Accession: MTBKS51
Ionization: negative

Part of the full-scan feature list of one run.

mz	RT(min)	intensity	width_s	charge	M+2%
146.894	0.07	6.1e0	3	-	-
190.866	0.08	6.1e0	4	-	-
162.985	0.08	1.7e1	7	-	-
162.894	0.08	1.1e1	4	-	-
171.882	0.09	5.1e0	4	-	-
165.908	0.09	5.1e0	3	-	-
146.944	0.10	2.1e1	3	-	-
180.903	0.10	8.1e0	4	-	-
101.942	0.10	6.1e0	7	-	-
467.767	0.11	6.1e0	4	-	-
145.935	0.12	8.1e0	6	-	-
115.923	0.12	6.0e0	4	-	-
206.980	0.15	2.6e1	6	-	-
146.898	0.16	1.0e1	4	-	-
136.911	0.16	6.6e0	6	-	-
180.907	0.17	8.1e0	5	-	-
158.899	0.17	8.1e0	5	-	-
161.902	0.18	6.1e0	4	-	-
134.993	0.19	1.6e1	2	-	-
118.995	0.19	9.8e0	13	-	-
190.930	0.21	1.4e1	5	-	-
173.871	0.22	1.4e1	5	-	-
136.917	0.22	7.1e0	7	-	-
162.989	0.23	1.5e1	5	-	-
164.898	0.25	5.1e0	4	-	-
174.882	0.26	8.7e0	5	-	-
115.923	0.26	7.1e0	9	-	-
102.955	0.27	2.3e1	3	-	-
183.017	0.27	1.4e1	9	-	-
160.896	0.28	8.1e0	3	-	-
263.863	0.28	5.1e0	5	-	-
134.989	0.29	1.5e1	10	-	-
180.906	0.30	9.1e0	13	-	-
145.933	0.30	9.0e0	4	-	-
178.978	0.31	1.1e1	5	-	-
134.872	0.31	5.1e0	4	-	-
103.922	0.32	1.3e1	10	-	-
146.901	0.33	5.6e0	5	-	-
158.898	0.34	5.1e0	3	-	-
178.984	0.36	1.3e1	6	-	-
352.870	0.36	5.4e0	6	-	-
162.897	0.38	8.3e0	2	-	-
235.935	0.40	5.2e0	4	-	-
105.938	0.41	5.1e0	7	-	-
116.930	0.42	2.0e1	29	-	-
262.863	0.43	1.2e1	4	-	-
103.924	0.44	1.7e1	4	-	-
101.941	0.44	7.1e0	3	-	-
178.840	0.45	6.1e0	4	-	-
118.997	0.47	1.1e1	12	-	-
146.942	0.48	1.7e1	5	-	-
173.876	0.48	1.4e1	5	-	-
160.898	0.49	9.1e0	3	-	-
134.993	0.50	1.4e1	4	-	-
229.023	0.50	5.1e0	4	-	-
164.905	0.51	5.7e0	4	-	-
206.972	0.52	2.1e1	5	-	-
162.987	0.52	1.9e1	7	-	-
137.011	0.57	4.9e1	29	-	-
152.904	0.57	4.5e0	6	-	-
176.854	0.58	4.6e0	4	-	-
190.929	0.60	1.5e1	6	-	-
146.900	0.60	5.1e0	6	-	-
136.911	0.61	6.1e0	2	-	-
146.963	0.61	5.4e0	7	-	-
218.873	0.62	1.0e1	5	-	-
102.952	0.63	3.1e1	23	-	-
102.949	0.64	2.6e1	5	-	-
162.894	0.64	1.0e1	6	-	-
134.993	0.66	3.3e1	5	-	-
116.930	0.67	1.8e1	3	-	-
118.995	0.67	1.6e1	3	-	-
620.861	0.71	6.6e1	3	-	-
729.889	0.71	6.6e1	3	-	-
292.935	0.71	5.1e1	3	-	-
652.831	0.71	3.4e1	2	-	-
427.925	0.71	3.4e1	3	-	-
228.973	0.72	6.3e1	4	-	-
728.886	0.72	6.0e1	2	-	-
975.816	0.72	5.5e1	3	-	-
1218.766	0.72	5.5e1	2	-	-
1052.722	0.72	5.5e1	3	-	-
1367.697	0.72	5.5e1	3	-	-
118.968	0.72	4.8e1	5	-	-
1394.643	0.72	4.7e1	3	-	-
1610.657	0.72	4.2e1	3	-	-
1410.632	0.72	2.7e1	3	-	-
1627.622	0.72	2.3e1	2	-	-
1009.762	0.73	6.4e1	4	-	-
1348.725	0.73	6.4e1	3	-	-
863.820	0.73	6.3e1	3	-	-
1379.680	0.73	5.8e1	3	-	-
973.824	0.73	5.4e1	3	-	-
426.924	0.73	5.3e1	2	-	-
1382.686	0.73	5.1e1	2	-	-
1510.645	0.73	4.8e1	3	-	-
977.814	0.73	4.8e1	4	-	-
552.848	0.73	3.9e1	3	-	-
1462.706	0.73	3.8e1	3	-	-
1642.607	0.73	3.4e1	3	-	-
1638.603	0.73	3.1e1	3	-	-
1123.736	0.74	5.8e1	3	-	-
1154.714	0.74	4.5e1	3	-	-
1336.720	0.74	4.1e1	2	-	-
1254.716	0.74	4.1e1	4	-	-
1108.759	0.74	3.8e1	3	-	-
154.067	0.82	6.8e1	2	-	-
359.977	0.86	7.0e1	3	-	-
165.044	0.88	6.2e1	5	-	-
107.996	0.88	5.1e1	6	-	-
102.057	0.88	3.4e1	3	-	-
738.936	0.89	4.2e1	4	-	-
154.002	0.89	2.2e1	3	-	-
353.091	0.90	3.0e1	3	-	-
209.952	0.90	1.8e1	4	-	-
587.027	0.90	1.4e1	4	-	-
360.722	0.92	4.6e1	5	-	-
617.967	0.92	2.8e1	4	-	-
215.073	0.93	4.5e1	4	-	-
535.042	0.95	6.8e1	11	-	-
760.080	0.95	6.7e1	4	-	-
323.032	0.95	6.6e1	7	-	-
879.191	0.95	6.3e1	3	-	-
822.156	0.95	6.3e1	4	-	-
998.270	0.95	6.3e1	2	-	-
161.049	0.95	5.8e1	4	-	-
1604.373	0.95	5.8e1	2	-	-
146.048	0.95	5.3e1	5	-	-
919.137	0.95	4.9e1	2	-	-
129.024	0.95	4.3e1	4	-	-
728.212	0.95	3.2e1	3	-	-
310.959	0.96	6.8e1	3	-	-
280.035	0.96	4.6e1	3	-	-
101.026	0.96	4.4e1	3	-	-
491.996	0.96	5.5e1	4	-	-
457.016	0.96	4.5e1	4	-	-
195.906	0.96	4.4e1	4	-	-
211.905	0.97	6.5e1	3	-	-
165.912	0.97	5.4e1	8	-	-
681.132	0.97	3.3e1	3	-	-
103.923	0.97	2.9e1	3	-	-
362.724	0.98	3.6e1	6	-	-
432.002	0.98	1.6e1	3	-	-
748.883	1.00	2.4e1	3	-	-
612.956	1.01	5.1e1	5	-	-
700.978	1.01	3.5e1	4	-	-
477.031	1.01	3.5e1	5	-	-
703.949	1.01	3.3e1	5	-	-
713.923	1.01	2.6e1	5	-	-
116.931	1.01	1.7e1	3	-	-
194.933	1.02	2.3e1	7	-	-
127.055	1.02	1.7e1	8	-	-
162.844	1.03	1.6e1	4	-	-
261.073	1.04	5.3e1	3	-	-
197.814	1.04	3.0e1	4	-	-
568.044	1.04	2.7e1	7	-	-
195.817	1.04	2.5e1	4	-	-
127.050	1.04	1.9e1	4	-	-
487.184	1.04	1.8e1	6	-	-
528.050	1.04	1.5e1	4	-	-
702.958	1.04	1.3e1	5	-	-
286.814	1.05	2.8e1	7	-	-
422.027	1.05	2.7e1	7	-	-
248.856	1.05	2.2e1	4	-	-
343.127	1.05	1.8e1	5	-	-
491.993	1.06	6.1e1	5	-	-
261.078	1.07	4.5e1	4	-	-
310.942	1.07	1.3e1	3	-	-
288.801	1.07	9.1e0	4	-	-
617.958	1.08	3.5e1	6	-	-
111.014	1.08	1.1e1	8	-	-
101.022	1.09	9.1e0	4	-	-
566.199	1.09	6.9e0	4	-	-
261.073	1.10	3.1e1	7	-	-
145.015	1.10	1.0e1	7	-	-
176.023	1.11	1.3e1	4	-	-
167.891	1.11	1.2e1	4	-	-
183.020	1.12	1.7e1	6	-	-
167.019	1.12	1.1e1	6	-	-
461.865	1.12	1.1e1	4	-	-
279.912	1.12	7.1e0	5	-	-
592.884	1.14	1.0e1	6	-	-
371.957	1.14	7.1e0	6	-	-
601.143	1.15	2.9e1	3	-	-
354.992	1.15	8.8e0	3	-	-
503.168	1.17	6.8e1	6	-	-
137.012	1.17	4.3e1	17	-	-
314.994	1.17	1.4e1	10	-	-
479.958	1.18	2.2e1	5	-	-
333.003	1.18	9.5e0	5	-	-
307.080	1.19	3.7e1	5	-	-
506.077	1.19	8.1e0	5	-	-
128.036	1.20	3.0e1	5	-	-
176.031	1.20	1.8e1	4	-	-
230.962	1.20	1.3e1	4	-	-
373.008	1.20	1.2e1	4	-	-
620.015	1.20	1.2e1	15	-	-
143.001	1.21	5.7e1	10	-	-
325.901	1.21	2.3e1	6	-	-
164.901	1.21	6.1e0	7	-	-
